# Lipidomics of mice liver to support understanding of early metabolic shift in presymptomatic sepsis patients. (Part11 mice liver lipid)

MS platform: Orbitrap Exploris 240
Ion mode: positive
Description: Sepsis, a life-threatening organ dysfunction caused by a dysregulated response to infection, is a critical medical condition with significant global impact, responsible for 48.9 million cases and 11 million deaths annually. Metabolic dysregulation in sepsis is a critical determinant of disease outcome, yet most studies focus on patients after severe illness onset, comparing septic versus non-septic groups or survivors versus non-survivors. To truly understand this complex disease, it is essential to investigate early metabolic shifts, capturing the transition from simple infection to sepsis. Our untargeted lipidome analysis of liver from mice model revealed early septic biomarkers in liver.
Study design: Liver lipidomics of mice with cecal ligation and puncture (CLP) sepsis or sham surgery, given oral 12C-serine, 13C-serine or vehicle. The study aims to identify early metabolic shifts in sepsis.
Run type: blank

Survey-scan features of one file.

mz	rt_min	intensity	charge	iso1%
288.922	0.57	9.3e5	1	5
202.180	0.57	5.6e5	-	-
226.951	0.57	4.6e5	-	-
217.105	0.57	4.0e5	-	-
424.897	0.57	3.0e5	-	-
371.240	0.57	2.6e5	-	-
388.254	0.57	2.5e5	1	23
432.280	0.57	2.4e5	1	28
492.884	0.57	2.2e5	-	-
239.149	0.58	2.7e5	-	-
283.175	0.58	2.4e5	-	-
220.935	0.58	2.2e5	-	-
215.125	0.62	2.7e5	-	-
218.211	0.63	5.6e6	1	13
251.185	0.63	4.1e5	1	14
273.167	0.63	3.1e5	-	-
234.206	0.64	8.2e6	1	13
219.174	0.64	1.6e6	1	16
298.216	0.64	9.7e5	1	23
309.227	0.64	4.7e5	-	-
216.196	0.66	6.1e5	1	17
292.264	0.66	6.0e5	1	20
232.191	0.66	2.2e5	-	-
246.243	0.68	3.8e6	1	16
202.217	0.70	1.5e6	1	12
262.238	0.71	5.2e6	1	15
244.227	0.74	5.0e5	1	14
415.212	0.75	5.0e5	1	28
488.301	0.75	4.6e5	1	30
460.269	0.75	4.0e5	-	-
202.180	0.75	2.7e5	-	-
274.274	0.78	1.3e7	1	18
318.300	0.78	3.0e5	1	19
334.295	0.81	2.4e5	1	21
230.248	0.82	4.7e6	1	13
295.227	0.82	2.2e5	1	19
290.269	0.83	1.4e7	1	17
288.253	0.85	2.5e5	1	18
288.290	0.86	5.1e5	1	15
282.905	0.87	3.5e5	-	-
254.248	0.88	2.4e5	1	14
272.258	0.89	1.2e6	1	17
304.285	0.92	5.6e5	1	18
302.305	0.97	7.7e5	1	20
258.279	1.02	2.9e5	1	19
318.300	1.05	5.5e5	1	19
297.082	1.07	1.0e6	-	-
223.064	1.07	7.8e5	-	-
389.112	1.07	5.5e5	1	32
434.170	1.07	5.1e5	1	35
411.094	1.07	4.9e5	1	33
299.062	1.07	4.5e5	-	-
427.068	1.07	2.8e5	1	29
298.082	1.07	2.2e5	-	-
258.243	1.15	6.6e5	1	13
214.918	1.39	3.2e5	-	-
402.358	1.39	2.5e5	1	23
529.399	1.41	7.4e6	1	27
528.392	1.41	4.7e5	-	-
463.131	1.42	1.8e6	1	40
508.189	1.42	1.1e6	1	41
371.101	1.42	1.0e6	1	31
297.082	1.42	9.1e5	-	-
445.120	1.42	8.0e5	1	36
223.064	1.42	7.4e5	-	-
480.157	1.42	3.7e5	1	41
299.062	1.42	3.6e5	-	-
485.113	1.42	3.3e5	1	41
501.087	1.42	2.8e5	1	45
487.353	1.47	3.1e5	1	29
654.332	1.56	1.1e7	1	35
710.394	1.56	4.5e6	1	46
682.363	1.56	4.2e6	1	41
637.305	1.56	3.1e6	1	40
696.379	1.56	1.1e6	1	38
680.348	1.56	6.0e5	1	41
659.287	1.56	4.3e5	1	38
675.262	1.56	2.1e5	1	30
219.174	1.66	4.1e5	1	12
554.176	2.00	2.5e6	1	51
371.101	2.00	2.4e6	1	30
582.208	2.00	6.8e5	1	52
537.149	2.00	5.7e5	1	48
519.139	2.00	2.3e5	1	50
270.316	2.06	4.2e5	1	20
628.195	2.91	3.7e6	1	58
656.227	2.91	4.4e5	1	66
223.064	2.91	3.4e5	-	-
445.120	3.23	3.4e5	1	32
522.204	3.23	2.6e5	1	42
538.145	3.37	9.4e5	1	46
521.118	3.37	6.5e5	1	49
299.062	3.38	2.7e5	-	-
368.425	3.55	2.2e5	1	29
538.145	3.57	5.8e5	1	49
521.118	3.57	4.8e5	1	53
702.214	3.74	4.7e6	1	65
730.245	3.74	4.2e5	1	64
338.342	3.91	4.8e5	1	26
596.223	4.15	3.8e5	1	50
612.163	4.36	1.8e6	1	55
595.137	4.36	2.5e5	1	48
614.162	4.39	7.1e5	1	40
822.481	4.50	2.5e5	1	53
776.232	4.76	2.9e6	1	75
804.264	4.76	2.8e5	1	80
640.195	5.40	4.7e5	1	54
670.243	5.41	2.7e5	1	68
687.183	5.73	7.3e5	-	-
688.181	5.73	5.3e5	1	48
686.182	5.77	1.1e6	-	-
850.251	6.16	1.8e6	1	80
759.588	6.55	3.9e5	1	44
738.647	7.00	1.8e6	1	45
714.214	7.17	3.0e5	1	67
536.166	7.21	6.6e5	1	49
760.199	7.55	3.6e5	1	68
924.270	8.04	1.1e6	1	86
753.613	8.16	1.4e7	1	47
775.596	8.16	4.8e5	1	46
752.607	8.17	9.5e5	-	-
490.426	9.20	5.0e5	1	36
473.399	9.21	2.4e5	1	37
546.488	9.22	4.4e5	1	40
518.457	9.23	3.3e5	1	38
610.184	9.54	6.6e5	1	54
680.480	10.50	5.9e5	-	-
736.543	10.51	3.1e6	1	51
998.288	10.51	6.1e5	1	97
723.532	10.51	2.5e5	1	35
708.512	10.53	1.0e6	1	48
722.528	10.54	4.2e5	-	-
663.454	10.56	8.9e5	1	48
685.436	10.56	2.6e5	1	53
681.484	10.60	2.9e5	1	25
684.203	12.26	3.4e5	1	65
857.840	13.15	2.3e5	-	-
765.061	13.17	4.4e5	-	-
869.448	13.17	3.8e5	-	-
789.577	13.17	3.3e5	-	-
468.390	13.17	2.8e5	-	-
789.204	13.17	2.8e5	-	-
876.639	13.17	2.7e5	-	-
775.067	13.17	2.4e5	-	-
783.824	13.17	2.3e5	-	-
770.064	13.17	2.2e5	-	-
760.058	13.18	4.7e5	-	-
842.617	13.18	3.4e5	-	-
1082.552	13.18	3.3e5	-	-
869.249	13.18	3.0e5	-	-
512.416	13.18	3.0e5	-	-
704.519	13.18	3.0e5	-	-
682.179	13.18	2.7e5	-	-
781.906	13.18	2.7e5	-	-
791.912	13.18	2.6e5	-	-
778.324	13.18	2.5e5	-	-
840.618	13.18	2.4e5	-	-
748.049	13.18	2.3e5	-	-
1072.307	13.19	1.8e6	1	103
716.524	13.19	4.8e5	-	-
727.542	13.19	4.5e5	-	-
809.594	13.19	3.6e5	-	-
731.204	13.19	3.1e5	-	-
1082.302	13.19	3.1e5	-	-
829.609	13.19	3.0e5	-	-
727.715	13.19	2.9e5	-	-
361.366	13.19	2.9e5	-	-
798.262	13.19	2.9e5	-	-
614.484	13.19	2.7e5	-	-
484.385	13.19	2.3e5	-	-
424.364	13.19	2.2e5	-	-
824.603	13.19	2.1e5	-	-
774.569	13.20	7.8e5	-	-
745.548	13.20	6.8e5	-	-
779.824	13.20	4.4e5	-	-
438.379	13.20	3.7e5	-	-
813.597	13.20	3.7e5	-	-
570.458	13.20	3.6e5	-	-
770.816	13.20	3.3e5	-	-
1097.065	13.20	3.2e5	-	-
875.651	13.20	3.1e5	-	-
710.520	13.20	3.1e5	-	-
758.059	13.20	3.0e5	-	-
752.886	13.20	3.0e5	-	-
1068.043	13.20	3.0e5	-	-
556.442	13.20	2.8e5	-	-
711.524	13.20	2.7e5	-	-
851.197	13.20	2.7e5	-	-
926.682	13.20	2.6e5	-	-
847.619	13.20	2.5e5	-	-
836.957	13.20	2.5e5	-	-
905.661	13.20	2.4e5	-	-
759.683	13.20	2.4e5	-	-
785.203	13.21	6.8e5	-	-
779.698	13.21	6.7e5	-	-
798.087	13.21	5.5e5	-	-
805.343	13.21	5.3e5	-	-
799.713	13.21	5.0e5	2	55
786.578	13.21	5.0e5	-	-
767.065	13.21	5.0e5	-	-
720.536	13.21	4.3e5	-	-
792.333	13.21	4.3e5	2	76
728.537	13.21	4.1e5	-	-
881.259	13.21	3.9e5	-	-
1096.811	13.21	3.6e5	-	-
864.639	13.21	3.6e5	-	-
790.830	13.21	3.5e5	-	-
1111.572	13.21	3.2e5	-	-
892.866	13.21	3.2e5	-	-
796.414	13.21	3.2e5	-	-
687.507	13.21	3.2e5	-	-
806.093	13.21	3.0e5	-	-
856.304	13.21	2.6e5	-	-
731.037	13.21	2.6e5	-	-
815.928	13.21	2.5e5	-	-
800.587	13.21	2.5e5	-	-
701.193	13.21	2.2e5	-	-
781.576	13.22	6.9e5	-	-
740.550	13.22	5.6e5	-	-
752.557	13.22	5.6e5	2	54
818.100	13.22	5.0e5	-	-
781.452	13.22	5.0e5	-	-
840.117	13.22	4.9e5	-	-
812.472	13.22	4.8e5	-	-
836.618	13.22	4.4e5	-	-
785.326	13.22	4.1e5	-	-
815.601	13.22	4.1e5	-	-
838.614	13.22	4.1e5	-	-
526.432	13.22	4.1e5	-	-
781.826	13.22	4.1e5	-	-
718.531	13.22	3.8e5	-	-
778.578	13.22	3.5e5	-	-
742.101	13.22	3.4e5	-	-
774.449	13.22	3.0e5	-	-
880.649	13.22	2.9e5	-	-
784.076	13.22	2.9e5	-	-
880.856	13.22	2.8e5	-	-
759.232	13.22	2.7e5	-	-
739.885	13.22	2.5e5	-	-
893.664	13.22	2.4e5	-	-
777.073	13.22	2.4e5	-	-
584.474	13.22	2.3e5	-	-
741.682	13.22	2.3e5	-	-
832.610	13.23	8.4e5	-	-
811.097	13.23	5.7e5	-	-
759.895	13.23	5.4e5	3	76
786.955	13.23	4.7e5	-	-
794.334	13.23	4.6e5	-	-
774.319	13.23	4.5e5	-	-
747.055	13.23	4.3e5	2	85
825.605	13.23	3.7e5	-	-
787.204	13.23	3.5e5	-	-
807.468	13.23	3.4e5	-	-
721.204	13.23	3.4e5	3	113
719.535	13.23	3.3e5	-	-
830.985	13.23	3.2e5	-	-
799.962	13.23	3.2e5	-	-
934.682	13.23	3.2e5	-	-
782.076	13.23	3.2e5	-	-
893.071	13.23	3.1e5	-	-
1111.823	13.23	3.1e5	-	-
762.272	13.23	2.7e5	-	-
756.182	13.23	2.7e5	-	-
749.053	13.23	2.4e5	-	-
787.078	13.24	6.2e5	-	-
794.209	13.24	5.0e5	-	-
735.542	13.24	4.9e5	2	71
807.094	13.24	4.7e5	-	-
806.848	13.24	4.7e5	-	-
724.534	13.24	4.7e5	-	-
737.214	13.24	4.6e5	-	-
768.566	13.24	4.5e5	2	106
801.091	13.24	3.7e5	-	-
904.473	13.24	3.5e5	-	-
856.634	13.24	3.5e5	-	-
762.560	13.24	3.4e5	2	94
768.940	13.24	3.4e5	-	-
855.970	13.24	2.4e5	-	-
733.872	13.24	2.3e5	-	-
834.617	13.26	6.2e5	-	-
789.079	13.26	5.6e5	-	-
821.726	13.26	5.5e5	-	-
783.452	13.26	5.1e5	-	-
814.348	13.26	5.1e5	-	-
740.218	13.26	5.1e5	-	-
785.078	13.26	4.9e5	-	-
823.605	13.26	4.8e5	-	-
482.405	13.26	4.6e5	-	-
834.235	13.26	4.5e5	-	-
820.104	13.26	4.3e5	2	68
1125.832	13.26	4.3e5	-	-
796.336	13.26	4.2e5	-	-
794.083	13.26	4.0e5	2	114
741.549	13.26	3.9e5	1	75
904.072	13.26	3.8e5	-	-
1126.084	13.26	3.7e5	-	-
733.545	13.26	3.6e5	-	-
869.646	13.26	3.6e5	-	-
714.526	13.26	3.5e5	-	-
821.851	13.26	3.5e5	-	-
854.252	13.26	3.4e5	-	-
766.452	13.26	3.4e5	-	-
801.838	13.26	3.3e5	-	-
827.233	13.26	3.3e5	-	-
1067.791	13.26	3.2e5	-	-
788.955	13.26	3.1e5	-	-
980.722	13.26	3.0e5	-	-
496.421	13.26	2.8e5	-	-
540.447	13.26	2.7e5	-	-
796.086	13.27	6.0e5	-	-
624.236	13.27	5.9e5	1	62
766.567	13.27	5.7e5	-	-
749.887	13.27	5.5e5	3	98
814.474	13.27	5.3e5	-	-
834.488	13.27	5.3e5	-	-
755.000	13.27	5.2e5	-	-
815.975	13.27	5.2e5	-	-
915.679	13.27	5.1e5	-	-
750.108	13.27	4.9e5	3	86
796.209	13.27	4.8e5	-	-
803.092	13.27	4.7e5	-	-
805.594	13.27	4.7e5	-	-
803.340	13.27	4.6e5	-	-
892.661	13.27	4.5e5	-	-
770.693	13.27	4.5e5	-	-
826.982	13.27	4.5e5	-	-
764.897	13.27	4.4e5	-	-
780.073	13.27	4.4e5	2	125
817.978	13.27	4.2e5	-	-
836.114	13.27	4.1e5	-	-
732.542	13.27	4.1e5	-	-
839.866	13.27	4.1e5	-	-
751.775	13.27	4.0e5	-	-
761.672	13.27	3.8e5	-	-
915.881	13.27	3.8e5	-	-
765.188	13.27	3.8e5	-	-
760.001	13.27	3.7e5	-	-
765.571	13.27	3.6e5	2	67
796.460	13.27	3.6e5	-	-
1111.322	13.27	3.5e5	-	-
810.720	13.27	3.5e5	-	-
854.627	13.27	3.3e5	-	-
781.325	13.27	3.1e5	-	-
839.992	13.27	3.1e5	-	-
754.430	13.27	2.8e5	-	-
827.357	13.27	2.8e5	-	-
766.411	13.27	2.7e5	-	-
801.963	13.27	2.7e5	-	-
756.560	13.28	1.1e6	-	-
790.583	13.28	1.1e6	-	-
803.590	13.28	1.0e6	-	-
776.076	13.28	7.7e5	2	59
774.236	13.28	7.1e5	-	-
803.468	13.28	6.9e5	-	-
751.556	13.28	6.4e5	3	72
761.446	13.28	6.3e5	-	-
843.495	13.28	5.8e5	-	-
1140.343	13.28	5.8e5	-	-
768.010	13.28	5.7e5	-	-
823.478	13.28	5.6e5	-	-
770.567	13.28	5.5e5	3	120
779.454	13.28	5.4e5	-	-
808.844	13.28	5.3e5	-	-
772.318	13.28	5.2e5	-	-
861.633	13.28	5.2e5	-	-
748.440	13.28	5.1e5	-	-
823.228	13.28	5.0e5	-	-
816.098	13.28	4.8e5	-	-
790.705	13.28	4.8e5	-	-
816.223	13.28	4.8e5	-	-
772.069	13.28	4.8e5	-	-
1140.093	13.28	4.7e5	-	-
755.112	13.28	4.6e5	-	-
745.215	13.28	4.6e5	-	-
828.609	13.28	4.5e5	-	-
817.725	13.28	4.5e5	2	103
756.777	13.28	4.5e5	-	-
778.912	13.28	4.4e5	3	148
784.953	13.28	4.2e5	2	114
890.652	13.28	4.2e5	-	-
894.660	13.28	4.2e5	-	-
859.630	13.28	4.1e5	-	-
781.700	13.28	4.1e5	-	-
856.252	13.28	4.0e5	-	-
776.127	13.28	4.0e5	-	-
767.898	13.28	4.0e5	-	-
743.658	13.28	4.0e5	-	-
819.852	13.28	3.9e5	-	-
787.578	13.28	3.7e5	-	-
834.362	13.28	3.6e5	-	-
745.105	13.28	3.6e5	3	89
738.045	13.28	3.5e5	-	-
791.081	13.28	3.5e5	-	-
1155.105	13.28	3.4e5	-	-
717.869	13.28	3.4e5	-	-
740.434	13.28	3.2e5	-	-
769.898	13.28	3.2e5	-	-
916.085	13.28	3.2e5	-	-
763.228	13.28	3.2e5	3	148
1009.747	13.28	3.0e5	-	-
